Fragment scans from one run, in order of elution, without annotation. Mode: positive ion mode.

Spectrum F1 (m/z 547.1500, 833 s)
strong (>30%): 488.9367 502.6797 503.3593 514.5243 515.3370 529.2984
medium (5-30%): 335.3482 359.2523 419.3939 459.1571 471.2966 473.3549 484.8122 487.3885 511.3065 517.2733 528.2280 537.8111

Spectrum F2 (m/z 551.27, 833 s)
strong (>30%): 475.1989 519.3011 533.3746
medium (5-30%): 337.3618 423.2280 463.2409 465.4136 477.4034 489.3833 490.7972 491.4224 492.9000 506.5998 507.3613 515.2485 518.6144 532.7004 534.6269

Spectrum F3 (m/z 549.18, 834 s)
strong (>30%): 491.0637 505.1070 517.2737 530.3382 531.2957
medium (5-30%): 421.2972 473.3411 474.4119 475.3057 485.4494 487.3488 488.8452 489.5005 504.3515 513.0923 516.3470 519.3084 532.3174

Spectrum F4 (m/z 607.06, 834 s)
strong (>30%): 549.2404 563.3564 574.6288 575.4309 589.3857
medium (5-30%): 393.3264 395.2293 413.1675 479.4103 527.3036 531.1135 533.4030 562.6335 568.7834 571.1850 579.2165 588.4539 591.4914

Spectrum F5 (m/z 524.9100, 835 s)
strong (>30%): 480.7022 481.3989 489.3334 492.2678 493.2668 506.2780 507.2591
medium (5-30%): 397.3366 437.4173 451.3452 461.2562 463.3123 464.3442 465.2815 466.9974 488.2789 494.2779 495.3737

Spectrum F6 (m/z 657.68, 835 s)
strong (>30%): 581.0612 613.1494 614.2018 621.1998 625.3350 626.3730 639.2874 640.2919
medium (5-30%): 413.4116 445.3024 479.3129 525.4526 529.4221 597.4695 598.5045 627.5359 628.4057 642.2062

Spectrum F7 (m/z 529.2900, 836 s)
strong (>30%): 453.3594 467.1192 470.7998 485.3275 493.2985 497.3505 511.3541
medium (5-30%): 393.1910 401.3307 409.3690 440.8124 441.4728 455.3105 469.3187 479.3777 486.3196 498.3711 512.4617

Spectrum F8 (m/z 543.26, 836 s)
strong (>30%): 467.0248 481.2548 499.2764 511.1584 525.2708
medium (5-30%): 331.2113 353.2120 415.3039 450.1311 469.4111 479.2430 483.3544 485.2919 493.0065 507.2985 524.2499 526.4839 528.2875

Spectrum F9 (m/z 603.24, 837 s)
strong (>30%): 475.2349 559.3887 571.3213 585.3588
medium (5-30%): 347.3818 483.3625 523.5500 526.5096 527.2658 529.3234 541.3232 543.2634 545.3014 553.2796 558.5923 564.4561 565.2898 567.2715

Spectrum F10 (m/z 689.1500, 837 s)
strong (>30%): 527.2839 645.3517 653.2927 656.2426 657.3922 670.4712 671.4982
medium (5-30%): 475.3174 477.3249 561.3581 603.5154 613.1574 626.4805 627.4952 629.3289 631.1341 644.4069 659.0535

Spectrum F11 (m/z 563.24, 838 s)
strong (>30%): 519.1487 531.3447 545.3951
medium (5-30%): 435.3621 475.3120 487.1317 489.3986 491.2969 499.3748 502.7462 503.4574 505.0273 506.0790 526.5617 527.3173 530.6890 544.3748 554.8028

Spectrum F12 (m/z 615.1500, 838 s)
strong (>30%): 401.3126 487.2088 539.2234 571.3284 576.5795 579.5387 582.4713 583.4030 596.3950 597.4758
medium (5-30%): 485.3355 507.3079 551.7913 553.4130 557.1802 570.3580 598.5771 599.4818

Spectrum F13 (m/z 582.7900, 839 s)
strong (>30%): 538.0760 539.3660 550.3753 551.2613 564.3057 565.3185
medium (5-30%): 371.0284 455.3425 470.4673 503.2024 506.6721 521.3972 522.4225 523.4112 524.7934 525.4541 546.2607 547.3659

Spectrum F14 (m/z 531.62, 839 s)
strong (>30%): 487.2085 499.2784 513.3832
medium (5-30%): 403.3126 443.3000 451.3732 455.2648 460.0555 469.2843 470.4133 471.2949 473.1461 486.4717 488.4103 495.2436 500.3739 514.2452 515.8202

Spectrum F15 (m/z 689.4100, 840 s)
strong (>30%): 497.1899 613.0065 630.7450 645.0769 651.1494 656.5562 657.4470 670.8063 671.4999
medium (5-30%): 475.2747 477.4464 561.2807 601.5421 615.7200 627.3727 652.7108 658.3740 669.7567

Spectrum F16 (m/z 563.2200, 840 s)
strong (>30%): 435.3196 519.3984 531.3513 545.3033
medium (5-30%): 347.1683 351.2728 447.2507 487.2449 489.3947 501.2088 503.3653 504.9776 513.4727 518.7426 527.4611 530.6152 533.4853 544.4455

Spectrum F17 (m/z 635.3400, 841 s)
strong (>30%): 575.4070 591.3428 599.3510 603.4255 617.3100
medium (5-30%): 413.2430 507.3491 529.2888 531.3916 559.0761 573.5333 576.7680 590.4916 597.0455 602.5224 604.4804 618.4006 619.5289

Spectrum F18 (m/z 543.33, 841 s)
strong (>30%): 467.2679 499.3837 511.2728 512.3448 525.2590
medium (5-30%): 415.2518 466.5513 469.3277 481.2808 483.1517 484.3751 485.3375 497.5352 498.5773 505.3983 507.3876 520.9546 534.6802

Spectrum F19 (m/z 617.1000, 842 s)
strong (>30%): 573.4194 584.4131 585.3480 598.6585 599.4069
medium (5-30%): 413.4302 453.1312 489.4204 540.5090 541.1966 556.6534 557.4665 559.1049 572.3231 581.3798 600.5952 607.7230 608.4534

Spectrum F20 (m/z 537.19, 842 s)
strong (>30%): 281.0908 493.3055 504.1753 505.3348 519.2910 520.0461
medium (5-30%): 282.1379 299.7452 409.2695 449.3325 461.1729 463.4083 474.1530 477.3185 478.5829 502.9366 518.4553 528.2316

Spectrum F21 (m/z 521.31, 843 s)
strong (>30%): 461.1835 477.2736 489.2829 503.2778
medium (5-30%): 393.2820 417.2222 419.1720 433.2883 434.8929 445.2455 447.4295 459.2682 463.3614 483.2488 485.2446 488.3745 490.3786 491.5483

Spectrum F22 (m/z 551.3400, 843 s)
strong (>30%): 507.1323 519.2377 533.2543
medium (5-30%): 391.3965 423.2065 447.4053 475.1230 477.2774 478.2858 489.4556 491.3282 492.7512 505.4363 508.3383 515.3724 520.2336 535.1436 541.9518

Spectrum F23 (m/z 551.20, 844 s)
strong (>30%): 507.2929 518.6655 519.3909 533.3095
medium (5-30%): 447.3196 449.3517 463.3882 475.3120 477.3765 489.0836 491.4195 493.2256 506.3723 513.0551 515.1887 528.2534 532.5989 535.5439

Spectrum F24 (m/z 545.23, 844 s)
strong (>30%): 486.9446 501.2001 513.3506 527.3500
medium (5-30%): 357.2651 417.3289 431.3859 437.3494 456.9005 459.2426 468.8914 483.2702 485.2902 486.3256 500.5672 512.3306 514.3943 526.4190

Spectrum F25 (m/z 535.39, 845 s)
strong (>30%): 491.4196 503.2943 517.3524
medium (5-30%): 323.2508 407.3455 433.4246 447.4218 459.2441 461.4948 473.3603 475.3772 476.3898 477.3555 490.7809 497.1089 499.3373 504.3801 518.4561

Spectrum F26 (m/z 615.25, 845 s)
strong (>30%): 487.3001 539.0659 553.3378 570.6726 571.4832 583.4146 597.3906
medium (5-30%): 403.2618 519.5728 527.2321 554.8083 555.4716 556.7563 577.0375 582.3959 593.0790 596.4827 606.8793

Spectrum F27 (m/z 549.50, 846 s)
strong (>30%): 490.8318 504.9950 517.3992 531.3085
medium (5-30%): 421.3472 447.3157 461.3337 473.0079 475.3768 487.3635 489.3240 494.6957 506.2703 511.1316 513.4026 516.7433 518.4366 532.3366

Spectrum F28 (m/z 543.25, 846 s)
strong (>30%): 466.9413 499.3940 511.3032 525.3374
medium (5-30%): 353.1371 371.3002 415.2533 469.3846 479.4144 481.3478 483.2690 484.5389 485.4092 493.1616 505.1924 506.9440 510.2857 526.4990

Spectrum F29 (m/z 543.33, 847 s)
strong (>30%): 467.0164 499.2968 507.3621 511.2902 525.3455 526.4868
medium (5-30%): 329.1952 331.0681 413.2579 415.3807 423.3586 455.0546 468.7438 481.3316 483.3674 485.1299 509.8821 512.1385

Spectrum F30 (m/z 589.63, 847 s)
strong (>30%): 513.0722 530.4869 545.1878 557.3749 558.4578 571.2836 572.3692
medium (5-30%): 377.0625 445.4306 461.1956 515.4153 525.4683 527.4654 529.3649 544.5400 546.2115 553.2888 560.8948

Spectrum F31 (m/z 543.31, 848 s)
strong (>30%): 467.1335 499.2944 507.3847 511.3107 525.3453
medium (5-30%): 411.2259 415.3121 429.4843 469.2939 481.3538 483.3847 484.7800 493.3073 505.4832 513.5851 524.4833 526.5971 527.8904

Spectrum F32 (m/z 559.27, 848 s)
strong (>30%): 483.1555 515.3478 527.2427 541.3971
medium (5-30%): 347.3097 399.3461 431.3522 471.2215 485.4091 487.4186 495.3768 496.8253 499.4487 501.3940 514.7180 520.8564 523.5174 526.2720

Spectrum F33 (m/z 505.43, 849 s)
strong (>30%): 461.2506 473.2591 487.2492
medium (5-30%): 234.9751 291.2083 343.1615 377.2604 417.3417 429.0810 443.2840 445.3467 446.7998 462.4249 467.2580 469.2993 474.3429 488.2449 489.3067

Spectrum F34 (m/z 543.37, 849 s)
strong (>30%): 466.8033 480.9810 499.3414 507.2086 511.3690 525.2113
medium (5-30%): 331.3788 411.3929 415.3685 425.2461 467.4796 469.2700 483.3200 505.1755 510.6815 512.3261 513.2837 526.3272

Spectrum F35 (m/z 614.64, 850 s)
strong (>30%): 539.3004 569.9598 571.3292 582.4536 583.4388 596.4341 597.4175
medium (5-30%): 358.1375 487.4257 526.5178 537.6733 538.2926 541.3420 553.3091 555.3771 565.3577 576.0706 577.3780

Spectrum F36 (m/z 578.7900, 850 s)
strong (>30%): 546.2888 547.2962 561.3563
medium (5-30%): 365.3604 451.5141 491.3249 493.2911 503.2283 505.2962 517.4062 518.2936 519.4271 521.2719 534.2798 535.2426 542.7164 543.4855 560.2843

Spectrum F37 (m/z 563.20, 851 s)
strong (>30%): 503.3770 531.3012 545.3577
medium (5-30%): 435.2468 447.2394 487.2382 489.2191 501.3018 504.5063 518.5720 519.2479 525.3315 526.7905 527.4606 530.3624 532.4960 544.3506 554.0454

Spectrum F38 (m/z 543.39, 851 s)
strong (>30%): 467.1469 499.2346 511.2227 525.3224
medium (5-30%): 327.1862 329.1738 331.2354 402.2709 415.2655 441.2216 453.0836 455.2440 481.1740 482.3318 483.3455 505.2983 507.2172 526.4932

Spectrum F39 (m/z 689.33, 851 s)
strong (>30%): 629.4068 644.8641 657.2171 670.7962
medium (5-30%): 474.9214 561.2653 582.1343 612.7347 615.4174 626.2621 628.4529 645.5938 653.3564 659.2580 661.5386 671.5657 672.3773 674.0183

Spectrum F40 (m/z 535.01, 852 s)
strong (>30%): 491.3636 502.2114 503.3266 517.4382
medium (5-30%): 323.1717 406.3386 407.3526 447.2457 459.3603 461.3082 474.2033 475.2751 476.4008 490.3558 499.4741 505.4077 516.3165 518.5654

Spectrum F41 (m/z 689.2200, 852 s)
strong (>30%): 613.2183 629.3837 630.7291 644.8877 645.5947 651.1688 656.3455 657.3983 659.4354 670.4871 671.3840
medium (5-30%): 475.5277 477.2557 599.6446 601.3616 612.4536 614.8574 653.5078

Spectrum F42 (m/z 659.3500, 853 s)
strong (>30%): 446.9655 531.4058 582.6804 615.2698 623.4164 626.6024 627.4711 640.5244 641.3941
medium (5-30%): 445.4772 571.3660 573.4478 596.3862 599.5361 621.7278 628.4323 633.8525 642.6480

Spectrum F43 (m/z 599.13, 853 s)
strong (>30%): 343.3398 471.3022 485.3800 566.4598 567.3566 581.5359
medium (5-30%): 387.2320 467.6839 486.3784 503.2458 522.8820 523.6613 537.2891 539.2952 555.0300 555.6612 563.4233 580.4688

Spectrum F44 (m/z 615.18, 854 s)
strong (>30%): 487.3269 527.3580 539.1793 557.0082 570.7249 571.4014 582.5887 583.4290 596.4592 597.5395
medium (5-30%): 513.1644 541.4998 546.8880 553.3497 555.1761 577.0997 579.3942 598.5769

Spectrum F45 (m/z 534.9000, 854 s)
strong (>30%): 491.3279 499.3956 502.4020 503.3841 516.2584 517.3945
medium (5-30%): 406.3521 407.3345 431.3643 447.3169 449.0925 459.3555 461.2661 473.3461 474.3455 475.1971 477.2208 490.2747

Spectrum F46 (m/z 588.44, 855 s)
strong (>30%): 529.5215 544.3745 556.2944 557.4048 570.5049 571.5223
medium (5-30%): 362.3152 377.1395 457.3814 460.3640 475.5208 503.3205 512.3282 528.5098 543.6317 545.3786 559.2569 566.3017

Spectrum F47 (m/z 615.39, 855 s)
strong (>30%): 487.2138 571.4365 583.3586 597.1552
medium (5-30%): 471.1127 483.1890 539.2243 541.3933 553.3934 555.6263 557.0662 570.7370 579.2070 584.1729 585.3033 598.7275 599.8981 606.6536

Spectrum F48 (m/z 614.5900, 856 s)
strong (>30%): 487.1017 538.0106 555.5407 570.3712 576.2059 582.2983 583.3344 596.2748 597.3878
medium (5-30%): 539.4316 549.7083 553.5018 564.1769 571.4429 577.4608 578.6163 598.3961 605.9474

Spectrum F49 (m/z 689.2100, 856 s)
strong (>30%): 477.4100 600.8069 612.9639 629.3677 630.8515 644.8716 651.5346 653.0955 656.4278 657.4039 670.4828 671.4077
medium (5-30%): 432.9645 561.5045 625.5755 626.3947 627.5619 650.6887

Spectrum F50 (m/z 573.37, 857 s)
strong (>30%): 497.2785 514.6178 528.8737 537.2938 541.2806 555.4362 556.4428
medium (5-30%): 359.2930 441.3342 445.2795 485.2996 499.2401 511.2580 513.3160 527.3148 529.4899 535.3604 542.3926

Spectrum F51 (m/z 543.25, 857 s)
strong (>30%): 467.0731 499.2155 511.3875 525.3786
medium (5-30%): 329.2968 415.3340 450.4343 481.4249 483.3026 485.1369 500.0732 505.0544 507.2504 510.3771 513.3223 514.3166 524.3991 526.3852

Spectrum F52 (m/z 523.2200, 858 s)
strong (>30%): 479.2408 491.3221 505.3493
medium (5-30%): 311.2685 395.3535 435.4375 447.3412 449.3391 461.3305 463.2285 465.2871 485.4702 487.2194 490.3953 493.3422 504.5427 506.5649
weak (<5%): 507.4802

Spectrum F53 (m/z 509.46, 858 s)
strong (>30%): 465.2334 477.2957 491.2171
medium (5-30%): 377.3342 381.2409 407.3302 421.2578 433.0779 435.2791 447.4158 449.2213 450.2061 451.2698 466.2902 473.2725 478.3683 492.3088 493.3102

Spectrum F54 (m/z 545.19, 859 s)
strong (>30%): 486.9377 501.1206 513.3526 527.3157
medium (5-30%): 333.0175 417.2946 457.1887 468.4995 469.1097 483.1121 485.2574 495.1627 500.4185 506.7750 509.4395 512.3692 526.6348 529.0208

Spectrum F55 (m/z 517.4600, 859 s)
strong (>30%): 441.2171 473.3271 485.3231 486.3430 499.3194
medium (5-30%): 389.3404 429.2676 442.7885 457.3076 459.2919 467.3783 474.2562 479.2834 481.2248 482.3414 487.3198 488.1752 500.3375

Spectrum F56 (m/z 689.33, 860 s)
strong (>30%): 630.9385 644.8875 653.3745 657.4352 670.5566 671.5324
medium (5-30%): 477.2916 499.2395 561.4008 601.1102 612.9139 615.4650 626.5080 643.7706 656.6901 658.5341 674.0767 676.2333

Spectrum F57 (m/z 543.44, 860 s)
strong (>30%): 467.0756 499.2869 511.3083 525.2570
medium (5-30%): 331.1166 415.3522 469.2890 470.4901 481.3694 482.2379 483.2895 484.5841 485.3961 500.3293 507.2791 512.2843 526.3668 534.8298

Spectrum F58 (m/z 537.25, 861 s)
strong (>30%): 281.0836 493.2739 504.2228 505.2845 519.3395 520.1331
medium (5-30%): 282.0550 409.3417 434.9729 461.3922 463.2162 475.3904 477.3253 478.8876 492.4020 501.1376 518.3121 528.4678

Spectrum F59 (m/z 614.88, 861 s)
strong (>30%): 570.2975 571.4587 579.4902 582.3962 583.3658 596.5296 597.3220
medium (5-30%): 401.2404 403.2874 481.2681 486.5601 487.4136 495.2186 534.0988 538.2504 541.4435 554.5114 565.2079

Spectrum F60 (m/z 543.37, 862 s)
strong (>30%): 467.0165 499.2518 511.3391 525.3658
medium (5-30%): 413.3816 415.2916 416.3705 463.3676 469.3745 481.4307 482.4463 483.3901 484.5486 493.2767 507.2724 512.2371 513.3344 526.4429

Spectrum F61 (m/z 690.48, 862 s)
strong (>30%): 431.4102 562.3954 614.2518 622.9072 628.3774 632.3478 645.2996 646.2160 647.3503 654.6392 658.0379 658.8002 659.4507 672.5345 674.9998
medium (5-30%): 587.4262 626.3778 660.9021

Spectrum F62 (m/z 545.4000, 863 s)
strong (>30%): 469.1355 486.9681 501.0018 513.3173 527.2639
medium (5-30%): 333.2336 403.4129 417.3035 450.3582 455.3026 458.4141 471.3636 483.3772 485.5262 509.3387 514.3327 515.2916 528.2708

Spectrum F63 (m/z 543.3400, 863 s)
strong (>30%): 415.3326 466.7499 499.3469 507.3870 511.3888 525.3333
medium (5-30%): 441.2810 453.3029 467.3592 469.3366 481.3087 483.3712 484.2574 485.1526 512.2213 515.3208 524.7258 526.3123

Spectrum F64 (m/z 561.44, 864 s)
strong (>30%): 517.1923 529.2194 543.3057
medium (5-30%): 427.2576 433.2958 443.2634 445.2077 485.1805 487.2795 499.3169 501.3906 519.1500 523.1025 525.3836 530.3155 531.3803 539.0969 544.3085

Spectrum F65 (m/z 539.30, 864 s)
strong (>30%): 495.2243 507.3527 521.3597 522.1785
medium (5-30%): 281.1723 283.2325 437.2891 451.3979 463.3060 465.2686 477.1979 479.4398 481.0722 501.1398 503.3428 506.2687 511.5161 520.3676

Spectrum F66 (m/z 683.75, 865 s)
strong (>30%): 429.2212 607.3401 624.9089 639.0401 651.4686 652.2946 665.3531 666.6057
medium (5-30%): 413.4869 469.4583 470.7386 493.1718 555.3789 577.4445 581.3105 597.5621 623.4902 647.3509

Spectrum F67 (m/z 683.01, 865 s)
strong (>30%): 597.5188 606.5456 638.5123 639.3961 650.3713 651.3427 663.5109 664.5689 665.5048
medium (5-30%): 451.3791 469.1020 470.3451 471.2869 596.5655 620.3799 629.4938 646.4017 647.4373

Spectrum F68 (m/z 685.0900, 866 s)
strong (>30%): 341.1367 429.2276 430.2155 557.5229 607.5309 608.7964 640.9973 652.4340 653.4752 666.6284 667.4293
medium (5-30%): 556.5162 597.6531 599.3430 622.7255 626.8214 649.4483 657.6176

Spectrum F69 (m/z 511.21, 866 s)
strong (>30%): 467.1870 478.3025 479.3770 492.5342 493.2957
medium (5-30%): 299.3041 381.2590 423.2377 435.2367 436.3373 437.3099 447.5190 449.3386 451.1767 453.3277 473.3327 475.2506 494.1114

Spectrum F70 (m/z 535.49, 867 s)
strong (>30%): 491.2057 503.3346 517.3328
medium (5-30%): 323.0529 361.3672 405.2845 407.4354 447.3442 459.2159 461.4627 462.4145 473.3916 475.3464 476.3758 497.3214 499.3212 504.3760 518.2501

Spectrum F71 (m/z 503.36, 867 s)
strong (>30%): 459.3592 471.2647 485.2706
medium (5-30%): 281.0874 357.3429 375.3040 415.2129 427.2748 429.3609 441.1071 443.3786 444.5167 453.3943 460.2487 467.3700 472.5526 491.0327 494.6017

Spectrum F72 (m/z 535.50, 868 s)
strong (>30%): 475.4026 491.1232 503.3031 504.3267 517.2374
medium (5-30%): 323.3720 407.3740 447.2529 459.1583 461.3309 473.3267 474.7388 476.3421 492.3107 497.4540 499.2917 518.2180 519.0525

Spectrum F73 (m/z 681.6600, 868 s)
strong (>30%): 553.4858 605.0582 637.3603 649.3802 663.4349
medium (5-30%): 291.0250 413.5095 469.2977 489.3495 593.4922 606.0692 622.4442 623.3239 627.5439 634.1647 650.4709 664.4077 671.9224

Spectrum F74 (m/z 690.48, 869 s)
strong (>30%): 613.9169 646.2411 657.6326 658.3693 659.2766 672.3779
medium (5-30%): 562.4316 571.3947 628.7056 630.2090 640.4123 647.6027 654.2427 660.3114 668.8782 673.3040 680.9439 681.5806

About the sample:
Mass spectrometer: LTQ XL
Method: LTQ XL
Run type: blank
Data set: SIO Pierwater Marine DOM extract by PPL Resin
